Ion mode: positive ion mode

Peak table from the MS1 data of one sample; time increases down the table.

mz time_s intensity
327.846 1079 1.2e1
386.830 1079 4.6e1
223.912 1079 3.3e1
155.989 1079 2.8e1
473.764 1079 1.2e1
185.960 1080 6.3e1
531.757 1080 2.1e1
562.666 1080 1.5e1
125.469 1080 3.1e1
134.474 1080 1.8e1
195.922 1080 1.7e1
174.453 1080 1.5e1
642.618 1080 1.3e1
310.847 1081 6.4e1
185.965 1081 5.6e1
173.950 1081 2.2e1
652.646 1081 2.0e1
191.930 1081 1.6e1
538.722 1081 1.6e1
124.959 1081 1.4e1
420.784 1081 1.3e1
531.663 1081 1.3e1
133.973 1081 2.2e1
185.919 1081 2.1e1
609.658 1081 1.3e1
263.867 1082 3.2e1
131.972 1082 2.5e1
165.450 1082 5.6e1
184.984 1083 2.3e1
166.445 1083 2.3e1
293.844 1083 7.1e1
414.743 1083 6.7e1
332.880 1083 1.9e1
143.962 1084 4.1e1
415.755 1084 3.0e1
183.985 1084 1.9e1
100.510 1085 2.6e1
165.447 1085 6.0e1
131.931 1085 1.9e1
136.462 1085 1.7e1
369.751 1085 1.5e1
220.877 1085 1.3e1
210.925 1086 2.5e1
339.841 1087 2.4e1
236.944 1087 2.2e1
144.935 1087 1.9e1
200.999 1087 1.5e1
108.964 1087 1.3e1
259.888 1087 2.9e1
217.899 1087 1.4e1
414.749 1088 4.8e1
336.872 1088 2.1e1
110.517 1088 1.8e1
180.988 1088 1.2e1
153.944 1088 2.1e1
145.957 1088 1.7e1
174.447 1089 1.3e1
408.783 1089 3.3e1
241.886 1089 2.1e1
139.970 1090 6.2e1
115.968 1090 4.9e1
125.963 1090 1.2e1
276.898 1091 2.4e1
236.940 1091 1.5e1
111.969 1091 5.8e1
131.931 1091 1.5e1
306.874 1091 1.2e1
139.965 1092 5.5e1
398.742 1092 1.0e1
156.971 1092 2.4e1
115.965 1093 3.3e1
146.979 1093 1.1e1
100.507 1093 1.7e1
182.979 1094 6.9e1
276.894 1095 2.0e1
126.964 1095 1.5e1
410.775 1095 1.5e1
361.785 1095 1.2e1
145.928 1096 3.3e1
256.887 1096 2.1e1
171.992 1096 1.9e1
115.969 1097 3.1e1
244.867 1097 1.3e1
140.964 1097 1.2e1
241.891 1098 2.1e1
415.748 1098 1.3e1
145.930 1101 4.1e1
114.968 1102 3.3e1
107.951 1102 1.5e1
276.898 1102 2.0e1
260.878 1102 1.1e1
131.972 1103 1.2e1
408.780 1104 2.2e1
334.866 1104 1.2e1
100.933 1105 1.3e1
149.954 1105 1.2e1
234.947 1106 2.2e1
111.968 1106 2.8e1
112.957 1108 1.3e1
159.966 1109 3.3e1
145.931 1109 3.1e1
115.972 1109 1.5e1
151.945 1109 1.0e1
114.074 1109 1.0e1
100.932 1109 2.3e1
111.976 1110 1.5e1
414.753 1110 1.3e1
156.969 1110 1.2e1
131.934 1111 1.1e1
107.950 1112 1.9e1
112.955 1112 1.6e1
114.965 1112 2.1e1
363.790 1112 1.2e1
258.881 1113 3.8e1
154.992 1113 1.5e1
414.745 1114 1.7e1
135.943 1115 2.4e1
112.960 1115 2.0e1
142.963 1116 3.2e1
118.943 1117 5.4e1
363.787 1117 1.3e1
115.971 1117 1.2e1
159.968 1118 3.1e1
241.881 1119 1.3e1
234.941 1120 1.2e1
163.936 1120 1.2e1
186.959 1120 3.0e1
118.941 1121 6.0e1
114.964 1121 2.0e1
100.931 1123 2.1e1
263.869 1123 2.0e1
193.920 1124 2.1e1
338.833 1124 1.3e1
143.960 1125 3.8e1
100.935 1126 1.8e1
142.963 1127 3.4e1
139.962 1127 2.4e1
186.960 1128 2.9e1
107.953 1128 2.3e1
135.947 1128 3.1e1
111.974 1129 1.1e1
145.930 1130 4.0e1
193.922 1130 2.3e1
263.870 1130 1.4e1
246.866 1131 1.5e1
163.940 1133 1.6e1
107.950 1135 2.0e1
145.935 1137 4.3e1
128.949 1137 4.1e1
135.944 1137 3.2e1
159.966 1138 1.9e1
139.965 1139 2.7e1
100.932 1139 1.9e1
114.971 1141 1.3e1
235.862 1141 1.2e1
186.959 1142 3.0e1
107.955 1142 1.8e1
145.927 1143 4.1e1
146.940 1143 2.6e1
163.945 1144 1.6e1
128.950 1145 4.5e1
143.958 1146 2.6e1
142.962 1146 1.6e1
142.955 1147 1.5e1
258.889 1147 1.5e1
143.961 1149 3.1e1
163.940 1150 1.9e1
193.924 1151 1.4e1
107.951 1152 2.5e1
158.961 1153 6.8e1
145.932 1153 5.0e1
135.945 1153 3.8e1
116.954 1153 1.1e1
163.944 1155 1.9e1
114.965 1157 1.6e1
258.885 1158 1.1e1
117.933 1162 4.4e1
118.945 1162 3.4e1
263.863 1165 1.3e1
117.935 1167 6.1e1
